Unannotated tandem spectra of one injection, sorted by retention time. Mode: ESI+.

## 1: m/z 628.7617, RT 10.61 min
big peaks (40-100%) at m/z 628.7631.
small peaks (0-10%) at m/z 174.0686 175.1339 193.7785 209.0351 232.1150 233.1061 249.0665 262.1360 286.8898 329.1861 371.2546 389.2578 409.2685 447.2997 467.8189 496.8354 505.3354 563.3860 621.4277.

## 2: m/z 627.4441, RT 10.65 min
big peaks (40-100%) at m/z 624.0397.
mid-size peaks (10-40%) at m/z 174.0742 175.0731 175.1323 232.1149 389.2574 409.2735 447.2958 621.4206 624.3820 625.0415.
small peaks (0-10%) at m/z 115.0760 117.0872 307.1056 380.2532 438.2917 467.3113 505.3343 525.3577 525.8528 623.4158 625.3834.

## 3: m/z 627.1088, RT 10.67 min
big peaks (40-100%) at m/z 624.0359.
mid-size peaks (10-40%) at m/z 174.0723 496.3336 505.3394 625.0537.
small peaks (0-10%) at m/z 117.0936 155.0795 175.0715 232.1125 233.1761 342.7220 380.7440 389.2534 409.2648 438.2881 447.3003 503.3309 539.2802 542.0156 563.3798 623.0398 624.3979.

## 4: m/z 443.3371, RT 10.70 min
big peaks (40-100%) at m/z 443.3378.
small peaks (0-10%) at m/z 399.2328.

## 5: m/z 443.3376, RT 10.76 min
big peaks (40-100%) at m/z 443.3393.
small peaks (0-10%) at m/z 399.2304 441.3286.

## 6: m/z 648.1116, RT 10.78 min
big peaks (40-100%) at m/z 337.1071 648.1116.
small peaks (0-10%) at m/z 338.1073 563.3762.

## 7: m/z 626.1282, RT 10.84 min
big peaks (40-100%) at m/z 623.0361.
mid-size peaks (10-40%) at m/z 541.0109 622.0325 624.0392.
small peaks (0-10%) at m/z 623.3823.

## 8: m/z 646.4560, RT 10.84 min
big peaks (40-100%) at m/z 203.0940 337.1052 563.3844.
mid-size peaks (10-40%) at m/z 117.0912 175.1342 186.1247 215.1397 351.2262 380.2473 389.2591 409.2628 438.2896 438.7930 447.2951 467.3105 496.8295 497.8367 505.3362 525.3447 554.3748 621.4274.

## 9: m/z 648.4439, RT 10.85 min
big peaks (40-100%) at m/z 648.4446.
mid-size peaks (10-40%) at m/z 337.1056.
small peaks (0-10%) at m/z 117.0911 175.1323 331.2112 338.1089 371.2400 380.7537 389.2542 409.2666 437.2917 438.2852 438.7932 447.2922 448.2964 467.3129 467.8203 496.8307 505.3403 563.3824 603.4093 621.4177.

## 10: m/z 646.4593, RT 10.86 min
big peaks (40-100%) at m/z 337.1082 563.3781.
mid-size peaks (10-40%) at m/z 117.0912 155.0782 157.1033 233.1766 261.1385 331.2166 371.2364 380.2522 380.7521 389.2562 409.2683 438.2903 447.2919 467.3014 467.8179 505.3392 525.3557 525.8689 621.4266 622.4250.

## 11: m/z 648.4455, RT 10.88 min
big peaks (40-100%) at m/z 648.4450.
small peaks (0-10%) at m/z 115.0727 117.0896 175.1343 186.1276 232.1185 331.2144 337.1076 338.1086 380.2508 389.2511 390.2617 409.2665 438.2838 438.7908 447.2971 467.3114 496.3282 505.3339 525.8523 563.3666 621.4240.

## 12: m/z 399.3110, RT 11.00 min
big peaks (40-100%) at m/z 399.3109.
mid-size peaks (10-40%) at m/z 396.4218 397.4273.

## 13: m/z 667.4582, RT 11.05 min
big peaks (40-100%) at m/z 667.4555.
small peaks (0-10%) at m/z 117.0917 175.1370 313.2058 447.3000 467.7990 496.3286 505.3398 563.3780.

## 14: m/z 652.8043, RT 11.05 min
big peaks (40-100%) at m/z 337.1066.
mid-size peaks (10-40%) at m/z 338.1107 649.1157 649.4429.
small peaks (0-10%) at m/z 108.0852 117.0935 137.1059 157.1245 174.0742 175.1341 307.1057 649.7900.

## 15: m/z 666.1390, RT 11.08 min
big peaks (40-100%) at m/z 115.0760 389.2506 438.2913 447.2933 448.3033 467.3092 496.3432 505.3322 525.3559 583.3926 621.4239 663.4612.
mid-size peaks (10-40%) at m/z 261.1340 331.2141 351.2140 438.7891 496.8331 563.3841.

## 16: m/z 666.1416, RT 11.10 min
big peaks (40-100%) at m/z 389.2585 409.2644 438.2854 438.7892 447.2966 467.3152 496.3324 505.3366 621.4250.
mid-size peaks (10-40%) at m/z 117.0896 174.0722 175.1349 203.0951 331.2077 351.2270 380.2465 429.2855 437.2807 554.3741 563.3658 663.4641 664.4749.

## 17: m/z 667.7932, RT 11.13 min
big peaks (40-100%) at m/z 667.7925.
small peaks (0-10%) at m/z 186.1260 232.1156 249.0672 313.2029 351.2277 389.2525 409.2692 409.7652 438.2872 438.7969 447.2935 467.3088 467.8144 496.3358 496.8329 505.3374 525.8529 554.3705 563.3793 621.4218 622.4261.

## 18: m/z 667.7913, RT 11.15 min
big peaks (40-100%) at m/z 667.7925.
small peaks (0-10%) at m/z 117.0911 174.0732 232.1125 331.2162 371.2449 380.2481 389.2585 409.2719 438.2912 447.2972 467.3134 467.8147 496.3343 496.8351 505.3344 525.3497 525.8571 554.3740 563.3773 621.4230 622.4231.

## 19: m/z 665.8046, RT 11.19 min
big peaks (40-100%) at m/z 371.2501 380.2495 389.2535 390.2593 409.2701 409.7724 438.2909 438.7907 447.3002 467.3136 467.8154 496.3354 496.8328 505.3334 525.3502 525.8611 563.3782 621.4171 663.4661.
mid-size peaks (10-40%) at m/z 117.0879 157.1235 380.7485.

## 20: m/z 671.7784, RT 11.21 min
big peaks (40-100%) at m/z 668.1271 668.4606 668.7943.
mid-size peaks (10-40%) at m/z 667.7895 669.1256.
small peaks (0-10%) at m/z 249.0636 286.8860 505.3339 669.4539 669.9429.

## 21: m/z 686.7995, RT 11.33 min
big peaks (40-100%) at m/z 686.8026.
small peaks (0-10%) at m/z 117.0901 174.0776 337.1088 389.2556 409.2634 438.7886 447.2898 467.3130 467.8110 496.8363 505.3351 525.3528 563.3813 612.9217 621.4052 679.4645.

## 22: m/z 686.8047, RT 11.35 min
big peaks (40-100%) at m/z 686.8030.
small peaks (0-10%) at m/z 117.0911 174.0724 337.1043 342.2208 389.2567 409.2668 438.2862 447.2962 467.3055 563.3708 621.4211 622.4244 679.4671 680.4658.

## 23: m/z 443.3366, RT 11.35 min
big peaks (40-100%) at m/z 443.3373.
mid-size peaks (10-40%) at m/z 352.6792.
small peaks (0-10%) at m/z 353.1872 353.6812 354.1699 389.1732.

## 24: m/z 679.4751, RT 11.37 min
big peaks (40-100%) at m/z 337.1056 365.1385.
mid-size peaks (10-40%) at m/z 117.0906 366.1403 380.2480 389.2520 409.2662 409.7710 438.2883 447.2942 467.3079 496.3273.
small peaks (0-10%) at m/z 186.1250 331.2113 338.1113 380.7482 438.7904 467.8111 505.3354 525.3547 563.3758 677.4130.

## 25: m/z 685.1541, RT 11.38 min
big peaks (40-100%) at m/z 117.0901 233.1757 380.2501 389.2538 409.2706 409.7691 438.2854 438.8047 447.2914 467.3195 496.3264 505.3401 554.8845 563.3852 621.4243.
mid-size peaks (10-40%) at m/z 157.1265 215.1517 244.1689 371.2469 467.8237 622.4249 680.4433.

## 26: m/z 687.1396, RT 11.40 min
big peaks (40-100%) at m/z 687.1392.
small peaks (0-10%) at m/z 157.1170 175.1346 186.1230 371.2390 380.2465 389.2529 409.2676 438.2836 438.7931 447.2930 467.3123 467.8080 496.3308 505.3380 525.3566 554.3732 554.8756 563.3757 621.4246 622.4352 679.4582.

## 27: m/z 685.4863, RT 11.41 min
big peaks (40-100%) at m/z 409.2688 438.2882 447.2888 496.3278 563.3741 621.4253 679.4619.
mid-size peaks (10-40%) at m/z 115.0751 117.0912 175.1330 186.1260 233.1749 313.2012 342.7227 380.2447 389.2534 438.7937 467.3177 496.8390 505.3367 525.3538 525.8560.

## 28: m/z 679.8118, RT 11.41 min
big peaks (40-100%) at m/z 337.1038 365.1382.
mid-size peaks (10-40%) at m/z 117.0917 338.1078 351.2225 366.1458 380.2440 389.2544 409.2706 409.7722 447.2971 467.3109 496.3325 505.3335 525.3505 563.3865.
small peaks (0-10%) at m/z 438.2901 438.7956 467.8055 496.8360 661.4598 677.4142.

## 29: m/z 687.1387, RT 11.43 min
big peaks (40-100%) at m/z 687.1398.
small peaks (0-10%) at m/z 117.0906 186.1260 380.2488 380.7479 389.2569 409.2672 409.7676 438.2903 438.7927 439.2903 447.2926 467.3106 467.8130 496.3320 505.3387 525.3582 525.8567 563.3744 621.4229 679.4651 680.4622.

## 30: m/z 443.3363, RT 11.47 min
big peaks (40-100%) at m/z 443.3376.
small peaks (0-10%) at m/z 117.9605 389.1776 400.2349 441.3245.

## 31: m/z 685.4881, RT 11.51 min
big peaks (40-100%) at m/z 117.0918 389.2518 409.2650 438.2935 447.2931 467.3192 496.3323 505.3351 525.3533 563.3809 621.4229 679.4677.
mid-size peaks (10-40%) at m/z 175.1366 186.1271 351.2266 371.2416 380.2498 409.7633 437.2778 438.8028 506.3396 583.9017.

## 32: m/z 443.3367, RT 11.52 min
big peaks (40-100%) at m/z 443.3364.
small peaks (0-10%) at m/z 115.9667 315.0956 399.2352 441.3209.

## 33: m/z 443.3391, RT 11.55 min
big peaks (40-100%) at m/z 443.3357.
small peaks (0-10%) at m/z 179.0683 315.0963 441.3161.

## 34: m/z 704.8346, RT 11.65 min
big peaks (40-100%) at m/z 365.1368.
mid-size peaks (10-40%) at m/z 366.1401 380.2465 438.2880 438.7986 447.2964 467.3149.
small peaks (0-10%) at m/z 495.8284 496.3218 496.8435 506.3491 621.4308.

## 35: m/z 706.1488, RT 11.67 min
big peaks (40-100%) at m/z 706.1487.
mid-size peaks (10-40%) at m/z 365.1394.
small peaks (0-10%) at m/z 115.9663 117.0874 157.0986 232.1196 233.1803 313.1971 351.2287 366.1388 371.2463 389.2527 409.2666 438.2840 447.2973 467.3085 467.8069 505.3365 563.3818 583.8897 621.4149 679.4633.

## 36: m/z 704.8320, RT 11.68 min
big peaks (40-100%) at m/z 365.1375.
mid-size peaks (10-40%) at m/z 273.1939 366.1400 380.2473 389.2520 409.2693 438.2831 438.7864 447.2940 467.3073 467.8065 496.3359 525.3572 554.3685 563.3720 679.4623 680.4639.
small peaks (0-10%) at m/z 99.0804 175.1369 409.7614 496.8430 525.8341.

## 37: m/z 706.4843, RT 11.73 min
big peaks (40-100%) at m/z 706.4850.
mid-size peaks (10-40%) at m/z 365.1401.
small peaks (0-10%) at m/z 117.0890 157.1053 175.1336 186.1287 233.1771 366.1464 380.2490 389.2510 409.2678 409.7755 438.2888 447.2974 467.3067 496.3323 505.3460 525.3549 554.3704 563.3757 621.4259 679.4664.

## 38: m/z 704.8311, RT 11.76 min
big peaks (40-100%) at m/z 365.1348 389.2517 409.2685 438.2871 467.3093 496.3316 505.3367 525.3500 621.4250 679.4607.
mid-size peaks (10-40%) at m/z 117.0898 175.1354 233.1759 331.2095 366.1486 380.2398 438.7931 447.2932 467.8123 525.8568 554.3710 563.3767.

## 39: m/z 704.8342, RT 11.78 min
big peaks (40-100%) at m/z 365.1372 389.2488 409.2709 438.2905 447.2941 467.3076 496.3273 563.3807 621.4176 679.4630.
mid-size peaks (10-40%) at m/z 157.1020 186.1242 331.2097 342.2242 351.2260 380.2451 409.7740 429.2810 467.8149 505.3371 525.3562 680.4688.

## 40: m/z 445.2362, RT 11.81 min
big peaks (40-100%) at m/z 443.3362 445.2359.
small peaks (0-10%) at m/z 179.0699 259.0364 315.0934 389.1706 399.2353 443.2365.

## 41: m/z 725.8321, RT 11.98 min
big peaks (40-100%) at m/z 725.8314.
small peaks (0-10%) at m/z 371.2343 380.2438 438.2883 467.3059 554.3802.

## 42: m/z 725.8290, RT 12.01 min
big peaks (40-100%) at m/z 725.8311.
small peaks (0-10%) at m/z 496.3287 525.3635.

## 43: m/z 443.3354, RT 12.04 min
big peaks (40-100%) at m/z 443.3351.
small peaks (0-10%) at m/z 399.2458.

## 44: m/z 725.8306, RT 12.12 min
big peaks (40-100%) at m/z 725.8312.
small peaks (0-10%) at m/z 157.1046 190.9039 380.2463 409.2715 438.2889 496.3325 506.3325 525.3522 554.3712 621.4293.

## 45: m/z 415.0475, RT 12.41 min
big peaks (40-100%) at m/z 149.0589.
mid-size peaks (10-40%) at m/z 105.0328 150.9832 212.9849 239.0002 283.0266.
small peaks (0-10%) at m/z 150.0633 168.9938 194.9740 195.0098 220.9895 230.9953 265.0139.

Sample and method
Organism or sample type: Homo sapiens
MS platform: maXis
Preparation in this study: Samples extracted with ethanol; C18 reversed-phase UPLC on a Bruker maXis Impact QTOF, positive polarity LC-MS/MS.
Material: skin swab
Clinical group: healthy late preterm infant
Method: C18 RP-UPLC maXis Impact positive mode
Accession: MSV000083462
